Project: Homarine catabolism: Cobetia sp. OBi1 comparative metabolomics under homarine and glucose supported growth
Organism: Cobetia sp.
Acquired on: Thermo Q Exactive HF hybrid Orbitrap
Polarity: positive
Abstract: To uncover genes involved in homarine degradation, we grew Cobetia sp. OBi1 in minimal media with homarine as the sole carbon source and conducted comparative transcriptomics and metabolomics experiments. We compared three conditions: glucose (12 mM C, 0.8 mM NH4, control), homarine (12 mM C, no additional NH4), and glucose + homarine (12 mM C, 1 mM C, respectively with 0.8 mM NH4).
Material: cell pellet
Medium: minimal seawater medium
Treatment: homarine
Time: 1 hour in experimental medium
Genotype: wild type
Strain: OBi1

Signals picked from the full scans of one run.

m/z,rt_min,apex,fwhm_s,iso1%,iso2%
124.040,0.08,7.6e4,5,-,-
123.092,0.10,7.2e4,4,-,-
62.983,0.12,8.9e4,5,-,-
143.082,0.12,7.4e4,5,-,-
136.022,0.12,7.3e4,11,-,-
83.086,0.12,7.0e4,5,-,-
101.108,0.12,6.9e4,5,-,-
67.042,0.12,6.6e4,3,-,-
142.159,0.12,6.1e4,9,-,-
227.478,0.12,6.1e4,5,-,-
82.066,0.12,5.9e4,4,-,-
215.088,0.12,4.9e4,9,-,-
106.066,0.12,4.5e4,4,-,-
91.042,0.12,3.5e4,6,-,-
77.040,0.12,3.2e4,7,-,-
133.097,0.12,3.0e4,7,-,-
170.129,0.12,3.0e4,4,-,-
60.065,0.13,7.2e4,12,-,-
112.062,0.13,6.7e4,26,-,-
136.076,0.13,4.7e4,6,-,-
133.134,0.13,4.5e4,68,-,-
153.102,0.13,4.1e4,5,-,-
124.076,0.13,3.4e4,8,-,-
164.107,0.13,3.0e4,6,-,-
109.102,0.13,2.7e4,5,-,-
142.086,0.13,2.7e4,7,-,-
154.087,0.13,2.5e4,7,-,-
152.071,0.13,2.1e4,6,-,-
126.092,0.13,1.8e4,10,-,-
81.071,0.13,1.7e4,7,-,-
121.076,0.13,1.2e4,12,-,-
270.148,0.15,3.1e4,8,-,-
188.025,0.15,2.2e4,9,-,-
211.108,0.15,1.5e4,6,-,-
410.162,0.16,6.0e4,5,-,-
363.088,0.16,5.9e4,8,-,-
408.146,0.16,5.2e4,7,-,-
257.153,0.16,5.1e4,22,-,-
382.131,0.16,5.0e4,15,-,-
286.118,0.16,4.6e4,22,-,-
708.513,0.16,4.5e4,90,-,-
358.202,0.16,3.0e4,89,-,-
288.113,0.16,2.5e4,13,-,-
312.230,0.16,2.5e4,9,-,-
107.071,0.16,1.9e4,9,-,-
310.062,0.16,1.7e4,12,-,-
304.249,0.16,1.7e4,22,-,-
181.015,0.16,1.5e4,60,-,-
382.083,0.16,1.5e4,15,-,-
158.097,0.16,1.4e4,34,-,-
70.041,0.16,1.1e4,5,-,-
186.186,0.16,1.1e4,6,-,-
306.192,0.16,1.1e4,4,-,-
520.356,0.18,8.7e4,7,37,-
358.234,0.18,2.5e4,7,-,-
286.213,0.18,2.0e4,116,-,-
149.117,0.18,1.6e4,17,-,-
297.192,0.20,1.4e4,26,-,-
318.301,0.20,1.3e4,126,-,-
190.023,0.20,1.3e4,14,-,-
150.128,0.20,1.0e4,13,-,-
120.091,0.20,8.3e3,10,-,-
384.979,0.21,5.1e4,91,-,-
428.276,0.21,2.0e4,40,-,-
130.065,0.21,1.9e4,28,-,-
98.985,0.21,1.8e4,34,-,-
179.064,0.21,1.7e4,35,-,-
323.270,0.21,1.2e4,4,-,-
339.921,0.23,1.8e4,38,-,-
432.035,0.23,1.1e4,75,-,-
97.051,0.23,1.1e4,4,-,-
478.865,0.23,8.9e3,70,-,-
111.081,0.25,1.1e4,6,-,-
270.039,0.26,1.0e4,31,-,-
319.055,0.26,9.9e3,53,-,-
357.968,0.28,4.1e4,127,-,-
709.516,0.28,2.3e4,38,-,-
237.947,0.28,1.5e4,48,-,-
359.205,0.28,8.7e3,8,-,-
398.994,0.29,8.3e4,243,-,-
359.966,0.29,2.4e4,30,-,-
430.037,0.29,2.4e4,40,-,-
536.166,0.29,2.2e4,33,-,-
227.476,0.29,1.0e4,9,-,-
135.077,0.31,6.1e4,167,-,-
108.081,0.31,4.8e4,37,-,-
107.046,0.31,2.5e4,49,-,-
133.064,0.31,2.1e4,25,-,-
108.058,0.31,1.4e4,26,-,-
123.081,0.31,1.4e4,9,-,-
114.067,0.31,1.0e4,40,-,-
302.197,0.31,8.0e3,19,-,-
364.234,0.33,1.4e4,39,-,-
493.328,0.33,1.3e4,194,-,-
218.212,0.33,1.0e4,9,-,-
93.045,0.34,2.4e4,248,-,-
362.218,0.34,9.4e3,15,-,-
403.026,0.36,2.7e4,40,-,-
144.081,0.36,1.4e4,35,-,-
552.871,0.36,9.4e3,9,-,-
80.948,0.36,8.7e3,19,-,-
193.095,0.38,1.3e4,69,-,-
482.406,0.38,1.2e4,121,-,-
341.919,0.38,9.4e3,8,-,-
139.095,0.40,9.2e3,25,-,-
386.977,0.41,2.4e4,78,-,-
174.186,0.41,9.5e3,28,-,-
132.115,0.41,8.8e3,22,-,-
216.067,0.41,8.6e3,18,-,-
318.028,0.43,2.2e4,74,-,-
239.945,0.43,1.3e4,39,-,-
346.223,0.43,1.2e4,32,-,-
394.353,0.43,9.5e3,29,-,-
452.395,0.43,8.2e3,7,-,-
140.986,0.43,8.0e3,21,-,-
137.096,0.43,7.8e3,11,-,-
400.993,0.45,3.9e4,92,-,-
339.088,0.45,2.3e4,57,-,-
384.146,0.45,1.8e4,62,-,-
304.285,0.45,1.1e4,26,-,-
663.454,0.45,8.6e3,39,-,-
193.002,0.45,8.4e3,8,-,-
207.018,0.48,1.1e4,96,-,-
170.129,0.48,9.5e3,33,-,-
221.898,0.50,1.0e4,37,-,-
443.032,0.51,1.3e4,47,-,-
191.111,0.53,1.0e4,25,-,-
335.979,0.55,2.6e4,69,-,-
721.507,0.55,9.2e3,34,-,-
362.218,0.55,8.8e3,21,-,-
123.117,0.57,8.7e3,10,-,-
258.086,0.58,8.6e3,12,-,-
144.102,0.58,8.6e3,29,-,-
456.884,0.58,7.8e3,15,-,-
132.965,0.60,9.0e3,46,-,-
72.045,0.60,8.1e3,12,-,-
383.114,0.62,4.0e4,89,-,-
166.059,0.62,1.1e4,65,-,-
447.348,0.62,1.0e4,61,-,-
445.166,0.62,9.4e3,31,-,-
182.191,0.62,9.1e3,17,-,-
236.917,0.63,9.6e3,85,-,-
186.186,0.63,8.4e3,14,-,-
290.196,0.65,8.8e3,13,-,-
208.181,0.65,8.4e3,19,-,-
227.465,0.65,8.1e3,6,-,-
316.321,0.67,9.5e3,16,-,-
416.021,0.67,8.3e3,11,-,-
143.082,0.67,7.9e3,11,-,-
316.212,0.70,9.7e3,8,-,-
350.218,0.70,9.1e3,28,-,-
193.002,0.70,7.9e3,7,-,-
108.058,0.72,1.1e4,25,-,-
152.107,0.72,8.1e3,12,-,-
256.059,0.73,1.2e4,50,-,-
323.270,0.73,8.4e3,7,-,-
526.432,0.75,8.9e3,41,-,-
121.101,0.75,8.1e3,47,-,-
216.067,0.80,8.5e3,32,-,-
153.091,0.85,8.1e3,22,-,-
139.095,0.89,1.0e4,47,-,-
473.265,0.89,9.3e3,14,-,-
279.020,0.90,1.8e4,121,-,-
359.055,0.96,1.2e4,52,-,-
228.123,0.96,8.7e3,27,-,-
67.042,0.97,1.1e4,46,-,-
452.395,0.97,8.5e3,11,-,-
156.991,0.97,8.0e3,31,-,-
95.069,0.97,8.0e3,16,-,-
96.056,0.99,5.7e4,16,-,-
111.067,0.99,4.0e4,233,-,-
120.056,0.99,3.4e4,9,-,-
85.051,0.99,2.2e4,8,-,-
134.097,0.99,1.7e4,23,-,-
272.143,0.99,1.3e4,17,-,-
97.051,0.99,1.2e4,19,-,-
105.070,0.99,1.1e4,14,-,-
85.040,0.99,1.0e4,77,-,-
121.051,0.99,9.6e3,14,-,-
139.087,0.99,8.7e3,11,-,-
227.456,0.99,8.7e3,8,-,-
96.045,1.01,5.2e4,26,-,-
158.027,1.01,4.3e4,29,-,-
119.069,1.01,3.9e4,23,-,-
69.045,1.01,3.9e4,24,-,-
141.001,1.01,3.5e4,18,-,-
84.056,1.01,2.5e4,21,-,-
106.066,1.01,2.2e4,9,-,-
96.064,1.01,1.9e4,291,-,-
144.081,1.01,1.9e4,25,-,-
210.059,1.01,1.5e4,13,-,-
226.054,1.01,1.1e4,13,-,-
192.175,1.01,9.4e3,12,-,-
537.167,1.01,9.1e3,25,-,-
142.142,1.01,8.9e3,21,-,-
120.091,1.01,8.4e3,8,-,-
304.285,1.01,8.2e3,30,-,-
394.353,1.01,8.1e3,30,-,-
406.244,1.01,8.0e3,7,-,-
94.046,1.01,7.8e3,21,-,-
